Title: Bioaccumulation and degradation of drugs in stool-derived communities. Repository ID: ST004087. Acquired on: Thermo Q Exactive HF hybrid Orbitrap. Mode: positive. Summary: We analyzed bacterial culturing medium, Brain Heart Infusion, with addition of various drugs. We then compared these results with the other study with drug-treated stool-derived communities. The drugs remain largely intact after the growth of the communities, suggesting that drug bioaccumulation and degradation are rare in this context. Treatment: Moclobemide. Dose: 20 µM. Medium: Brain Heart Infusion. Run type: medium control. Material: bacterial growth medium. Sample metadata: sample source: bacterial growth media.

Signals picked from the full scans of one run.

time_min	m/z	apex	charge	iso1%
2.73	571.3088	1.9e6	1	37
2.73	422.2136	1.5e6	-	-
2.73	134.0812	1.4e6	-	-
2.73	95.0608	1.4e6	-	-
2.73	515.2830	7.7e5	-	-
2.73	158.1177	7.5e5	-	-
2.73	413.2028	7.2e5	-	-
2.73	409.2199	6.9e5	-	-
2.73	227.1390	5.8e5	-	-
2.73	89.0601	4.0e5	-	-
2.73	371.1926	3.4e5	-	-
2.73	503.2824	3.4e5	-	-
2.73	472.2041	3.2e5	-	-
2.73	430.2298	4.1e6	1	20
2.73	390.1871	3.4e6	1	15
2.73	528.2662	2.2e6	1	31
2.73	488.2879	1.8e6	1	28
2.73	662.3259	1.8e6	1	31
2.73	450.2560	1.8e6	-	-
2.73	301.1506	1.7e6	-	-
2.73	162.0761	1.4e6	-	-
2.73	501.2670	1.2e6	-	-
2.73	868.4047	1.1e6	1	37
2.73	458.2250	9.0e5	-	-
2.73	284.1970	7.3e5	-	-
2.73	387.1511	6.8e5	-	-
2.73	835.4184	6.8e5	-	-
2.73	152.0568	6.8e5	-	-
2.73	471.2568	6.6e5	-	-
2.73	274.1516	6.5e5	-	-
2.73	282.1814	6.3e5	-	-
2.73	193.1317	5.5e5	-	-
2.73	458.3088	4.7e5	-	-
2.73	557.2931	3.6e5	-	-
2.74	357.1770	3.0e6	-	-
2.74	91.5521	2.2e6	-	-
2.74	110.0715	1.6e6	-	-
2.74	91.5540	1.6e6	-	-
2.74	345.1766	1.5e6	-	-
2.74	251.1503	1.2e6	-	-
2.74	416.2868	1.2e6	1	31
2.74	559.3276	9.6e5	1	27
2.74	516.2664	9.2e5	-	-
2.74	284.1219	7.7e5	-	-
2.74	338.1353	7.2e5	-	-
2.74	360.2686	6.4e5	-	-
2.74	166.0611	5.5e5	-	-
2.74	388.1956	5.3e5	-	-
2.74	424.1929	4.7e5	-	-
2.74	234.1238	4.6e5	-	-
2.74	224.1128	4.6e5	-	-
2.74	223.1553	4.4e5	-	-
2.74	567.2749	3.9e5	-	-
2.74	91.8030	3.8e5	-	-
2.74	349.1609	3.6e5	-	-
2.74	540.3174	3.5e5	-	-
2.75	266.1864	3.9e6	-	-
2.75	310.1398	3.0e6	1	15
2.75	157.0972	1.6e6	-	-
2.75	212.1758	1.6e6	-	-
2.75	129.1023	1.3e6	-	-
2.75	316.1504	1.3e6	-	-
2.75	478.2301	1.2e6	1	31
2.75	275.1350	1.1e6	-	-
2.75	393.2498	8.2e5	-	-
2.75	64.7019	7.2e5	-	-
2.75	386.2033	6.0e5	-	-
2.75	288.1665	5.8e5	-	-
2.75	322.1432	5.5e5	-	-
2.75	77.0431	5.0e5	-	-
2.75	638.4232	4.4e5	-	-
2.75	490.2509	4.2e5	-	-
2.75	393.2248	4.1e5	-	-
2.75	292.1027	4.0e5	-	-
2.75	476.2620	3.9e5	-	-
2.75	627.3461	3.7e5	-	-
2.75	145.5789	3.3e5	-	-
2.75	373.1356	3.2e5	-	-
2.75	595.3199	2.0e6	1	36
2.75	231.1107	1.7e6	-	-
2.75	263.1140	1.3e6	-	-
2.75	543.2773	1.2e6	1	33
2.75	375.2391	9.9e5	-	-
2.75	218.1139	8.1e5	-	-
2.75	279.1452	6.9e5	-	-
2.75	242.1250	5.7e5	-	-
2.75	474.3287	5.4e5	-	-
2.75	295.2493	5.2e5	-	-
2.75	240.1708	4.0e5	-	-
2.75	302.1456	3.6e5	-	-
2.75	661.2858	3.5e5	-	-
2.75	761.3824	3.4e5	-	-
2.76	359.2653	3.5e6	-	-
2.76	437.2509	3.0e6	-	-
2.76	360.1501	2.4e6	-	-
2.76	345.2498	2.4e6	1	22
2.76	573.3143	2.2e6	1	33
2.76	687.3325	1.9e6	2	73
2.76	659.3367	9.8e5	-	-
2.76	562.2723	6.6e5	-	-
2.76	326.1349	5.6e5	-	-
2.76	674.2987	5.0e5	-	-
2.76	265.1297	4.9e5	-	-
2.76	363.1871	4.3e5	-	-
2.77	142.0976	3.5e6	-	-
2.77	336.2282	3.1e6	1	20
2.77	233.1496	1.9e6	-	-
2.77	422.2497	1.6e6	-	-
2.77	304.1615	1.6e6	-	-
2.77	557.3662	1.5e6	1	27
2.77	287.1173	1.2e6	-	-
2.77	499.2586	8.9e5	2	57
2.77	179.1285	7.9e5	-	-
2.77	385.2559	7.2e5	-	-
2.77	718.3623	6.7e5	-	-
2.77	254.6476	6.6e5	-	-
2.77	248.1132	4.8e5	-	-
2.77	319.7155	4.7e5	-	-
2.77	315.1555	4.5e5	-	-
2.77	274.1764	4.3e5	-	-
2.77	465.1655	4.5e6	1	21
2.77	149.0267	3.6e6	-	-
2.77	253.0933	2.8e6	-	-
2.77	376.1717	2.6e6	1	19
2.77	368.2301	2.5e6	1	21
2.77	364.1616	2.0e6	-	-
2.77	383.2039	2.0e6	-	-
2.77	357.2497	1.8e6	1	19
2.77	357.1882	1.6e6	-	-
2.77	653.3619	1.5e6	1	40
2.77	722.3177	1.4e6	-	-
2.77	188.0351	1.4e6	-	-
2.77	446.2245	1.3e6	-	-
2.77	180.0866	9.8e5	-	-
2.77	432.2081	9.0e5	-	-
2.77	170.1653	8.6e5	-	-
2.77	334.1439	8.0e5	-	-
2.77	409.1818	6.7e5	-	-
2.77	75.0268	6.3e5	-	-
2.77	454.1931	5.9e5	-	-
2.77	167.0527	5.8e5	-	-
2.77	129.1387	5.2e5	-	-
2.77	447.2085	4.1e5	-	-
2.78	230.1862	3.7e6	1	13
2.78	340.1979	3.3e6	1	18
2.78	231.0977	2.1e6	-	-
2.78	487.2168	1.6e6	-	-
2.78	502.2508	1.3e6	1	29
2.78	265.0849	1.1e6	-	-
2.78	543.2543	1.0e6	-	-
2.78	303.1453	7.9e5	-	-
2.78	693.2485	5.8e5	-	-
2.78	241.1297	4.9e5	-	-
2.79	263.1063	2.4e6	-	-
2.79	259.2760	2.3e6	-	-
2.79	256.9521	2.1e6	-	-
2.79	519.2292	2.0e6	-	-
2.79	328.6937	1.8e6	2	29
2.79	274.0921	1.8e6	-	-
2.79	524.2121	1.2e6	-	-
2.79	361.1981	1.1e6	-	-
2.79	423.2606	1.0e6	-	-
2.79	327.1664	9.9e5	-	-
2.79	333.1658	7.7e5	-	-
2.79	574.1295	5.5e5	-	-
2.79	502.3234	4.8e5	-	-
2.79	136.0619	4.5e5	-	-
2.79	144.0656	3.5e5	-	-
2.79	656.3804	3.2e6	1	30
2.79	184.0734	3.2e6	-	-
2.79	389.2034	2.5e6	-	-
2.79	545.3077	2.2e6	-	-
2.79	125.0001	2.1e6	-	-
2.79	198.1237	1.3e6	-	-
2.79	64.7777	1.3e6	-	-
2.79	433.1928	1.0e6	-	-
2.79	467.2617	9.7e5	-	-
2.79	64.7787	9.6e5	-	-
2.79	440.2254	9.3e5	-	-
2.80	477.2196	2.2e6	1	24
2.80	329.1822	1.8e6	-	-
2.80	650.3680	1.2e6	-	-
2.80	83.0608	1.1e6	-	-
2.80	612.3003	9.8e5	-	-
2.80	442.2777	7.6e5	-	-
2.80	573.2885	7.3e5	-	-
2.80	423.2358	6.7e5	-	-
2.80	226.1551	5.6e5	-	-
2.80	456.2931	5.6e5	-	-
2.80	390.7526	5.3e5	-	-
2.80	577.2821	5.3e5	-	-
2.80	261.1938	4.9e5	-	-
2.80	101.0713	3.6e5	-	-
2.80	109.0690	3.5e6	-	-
2.80	333.1920	2.8e6	-	-
2.80	252.1709	2.3e6	-	-
2.80	317.1821	1.3e6	-	-
2.80	289.1508	1.3e6	-	-
2.80	239.1391	1.1e6	-	-
2.80	438.2541	1.0e6	-	-
